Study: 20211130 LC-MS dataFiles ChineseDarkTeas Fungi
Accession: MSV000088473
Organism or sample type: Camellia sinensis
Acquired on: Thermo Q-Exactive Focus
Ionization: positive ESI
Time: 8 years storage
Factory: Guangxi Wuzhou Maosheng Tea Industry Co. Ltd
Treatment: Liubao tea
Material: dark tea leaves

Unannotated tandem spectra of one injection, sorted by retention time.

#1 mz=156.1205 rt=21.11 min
133.105 231
115.094 45
105.073 999
95.960 42
87.062 84
80.005 36
77.042 379
75.026 70
62.990 41
59.032 88
58.066 36

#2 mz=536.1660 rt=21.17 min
536.168 834
519.139 244
503.107 468
415.037 323
359.029 54
344.977 200
299.062 999
283.031 175
281.052 144
267.000 241
239.097 40
225.043 134
187.209 35
167.056 338
161.042 32
149.045 178
109.966 29
99.908 31
91.058 476
73.047 430
66.031 27
59.938 28

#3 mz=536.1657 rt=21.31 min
536.168 642
519.141 338
503.109 360
462.237 39
448.222 199
436.257 66
435.247 41
434.247 65
433.240 37
421.236 42
420.227 456
415.038 256
407.224 41
406.211 392
405.207 60
359.031 56
344.977 166
299.062 999
283.031 236
281.051 193
278.211 29
266.999 193
225.043 115
167.056 300
149.045 238
113.909 29
91.058 354
85.038 27
73.047 424

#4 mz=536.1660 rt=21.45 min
536.167 669
526.700 28
519.140 298
503.107 362
415.037 221
359.027 41
344.976 164
340.318 23
312.984 22
299.062 999
283.031 258
281.053 150
267.000 210
239.095 40
225.043 83
223.064 25
199.934 24
167.056 348
149.045 155
91.058 418
73.047 433
61.011 34

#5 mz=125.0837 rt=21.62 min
125.083 791
97.076 162
84.045 999
70.065 177
54.944 110

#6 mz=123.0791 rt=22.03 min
112.570 63
82.053 999
73.931 59
69.527 59
65.718 60
53.548 51

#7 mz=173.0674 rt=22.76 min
150.014 751
141.051 43
132.004 192
123.041 200
122.019 644
118.035 278
117.969 26
104.009 94
100.112 40
100.024 999
99.003 239
86.096 22
82.014 554
80.993 43
78.997 26
58.998 27

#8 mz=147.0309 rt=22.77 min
147.031 65
142.026 74
124.015 999
123.965 269
122.019 22
106.004 30
104.908 25
99.003 23
97.008 30
83.013 21
78.997 37
64.928 144
60.987 47

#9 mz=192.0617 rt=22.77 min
151.036 116
146.030 168
128.019 999
118.035 44
110.009 185
105.003 119
100.025 215
86.993 222
82.014 157
68.982 120

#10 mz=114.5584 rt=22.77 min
100.024 21
82.014 30
71.029 999
62.024 191
53.019 20

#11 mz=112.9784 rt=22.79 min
99.006 356
90.001 999
80.996 31
71.952 147
50.950 25

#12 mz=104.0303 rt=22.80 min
90.020 260
81.015 453
72.009 89
67.085 36
63.004 40
60.958 999
60.081 42

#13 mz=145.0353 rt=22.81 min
145.035 50
122.019 999
121.966 604
104.009 50
103.955 38
99.004 50
97.008 95
90.020 45
81.014 118
80.993 36
80.940 21
78.997 95
72.009 34
62.929 297
60.987 55
60.958 40

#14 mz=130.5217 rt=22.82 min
126.972 153
113.964 306
108.023 37
96.009 76
94.012 42
90.948 39
87.004 999
85.946 24
85.007 371
77.999 217
76.002 49
72.937 23
68.993 28
67.935 122
66.996 24
51.940 20

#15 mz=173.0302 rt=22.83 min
173.031 38
150.014 999
145.036 28
132.004 240
122.019 718
108.988 29
104.009 131
99.003 220
80.993 117
78.997 32
60.987 29

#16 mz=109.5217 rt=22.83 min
107.961 20
98.014 332
96.009 68
90.948 35
89.951 64
89.008 141
87.004 999
84.003 168
77.999 167
74.998 771
72.937 31
71.940 185
65.993 239
56.987 32
54.938 26

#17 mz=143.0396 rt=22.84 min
120.024 33
88.023 306
79.018 999
70.013 367
61.007 76
56.965 373

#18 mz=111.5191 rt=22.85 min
102.957 37
100.011 547
98.007 507
97.010 546
91.006 99
89.002 999
88.004 970
79.997 49
79.019 38
78.999 70
67.990 50
57.935 53

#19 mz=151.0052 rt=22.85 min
146.030 170
128.020 999
118.035 58
110.009 224
105.003 320
100.025 686
87.004 57
86.993 430
82.014 392
77.999 49
68.982 302
68.952 530

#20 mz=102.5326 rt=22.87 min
88.023 62
79.018 216
77.017 33
70.013 48
68.012 214
68.009 29
63.971 23
59.007 55
56.965 999
54.944 24

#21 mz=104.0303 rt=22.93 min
97.008 160
90.020 242
81.015 600
72.009 119
60.958 999
60.081 30

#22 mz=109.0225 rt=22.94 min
97.031 23
95.012 105
86.007 999
77.001 285
70.942 43

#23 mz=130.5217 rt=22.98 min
126.972 31
113.964 348
96.009 73
90.948 27
87.004 999
85.007 54
77.999 241
72.937 37
68.993 32
67.935 23

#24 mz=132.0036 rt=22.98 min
122.019 350
118.968 39
117.960 83
116.972 104
116.961 22
115.964 313
111.021 48
109.019 43
100.015 213
99.003 208
98.007 151
97.010 416
90.948 45
89.002 361
88.004 999
78.999 80
69.994 36
57.935 45

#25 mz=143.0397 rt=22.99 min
120.024 50
102.034 27
97.008 25
88.023 210
79.018 999
70.013 353
61.007 58
56.965 287

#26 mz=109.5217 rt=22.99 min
96.010 38
90.948 33
87.004 999
86.007 21
77.999 229
76.902 21
74.998 132
72.937 34
71.940 36
65.993 32

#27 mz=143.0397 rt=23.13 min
120.024 34
102.034 29
97.008 20
88.023 199
79.018 999
70.013 359
61.007 57
56.965 291

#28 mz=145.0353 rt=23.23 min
145.036 35
122.019 999
121.966 109
104.009 42
99.003 42
97.008 90
81.014 53
80.993 36
78.997 102
62.929 54
60.987 63

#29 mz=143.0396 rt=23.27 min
120.024 23
88.023 323
79.018 999
70.013 319
61.007 48
56.965 343

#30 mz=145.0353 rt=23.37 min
145.035 50
122.019 999
121.966 180
104.009 46
99.003 58
97.008 135
90.020 28
81.014 74
80.993 34
78.997 82
62.929 75
60.987 37

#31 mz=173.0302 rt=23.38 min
173.030 94
150.014 999
149.980 83
148.977 50
145.036 37
132.004 235
131.969 30
126.999 40
125.961 36
122.019 814
107.951 41
104.009 55
99.003 301
97.008 88
80.993 50
78.997 43

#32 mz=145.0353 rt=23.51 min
145.035 62
122.019 999
121.966 207
104.009 48
99.003 64
97.008 137
90.020 29
81.015 77
80.993 32
78.997 83
72.009 24
62.929 101
60.987 33
60.958 22

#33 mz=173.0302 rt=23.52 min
173.031 122
150.014 999
145.035 52
132.004 223
126.999 26
122.019 806
107.951 28
104.009 59
99.003 318
97.008 75
80.993 26
78.997 27

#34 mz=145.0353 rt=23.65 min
145.035 56
122.019 999
121.966 217
104.009 47
99.003 49
97.008 134
90.020 44
81.015 89
80.993 27
78.997 68
72.009 23
62.929 98
60.987 33
60.958 40

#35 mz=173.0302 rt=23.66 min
173.030 101
150.014 999
148.977 25
145.036 60
132.004 218
126.998 39
122.019 781
104.009 67
99.003 315
97.008 87
80.993 51

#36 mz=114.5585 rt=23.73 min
100.025 24
82.014 22
80.035 146
71.029 999
62.024 141
53.019 24

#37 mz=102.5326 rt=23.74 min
88.023 41
79.018 224
70.013 69
68.012 247
56.965 999

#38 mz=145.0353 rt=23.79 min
145.035 55
122.019 999
121.966 139
104.009 50
99.004 62
97.008 121
90.020 34
81.014 89
80.993 36
78.997 69
72.009 29
62.929 61
60.987 47
60.958 33

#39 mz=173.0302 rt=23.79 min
173.030 94
150.014 999
145.035 46
132.004 233
126.998 32
122.019 764
104.009 65
99.003 310
97.008 68
80.993 51
78.997 26
60.987 22

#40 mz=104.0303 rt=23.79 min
81.015 634
72.009 192
64.953 141
60.958 999
60.081 627
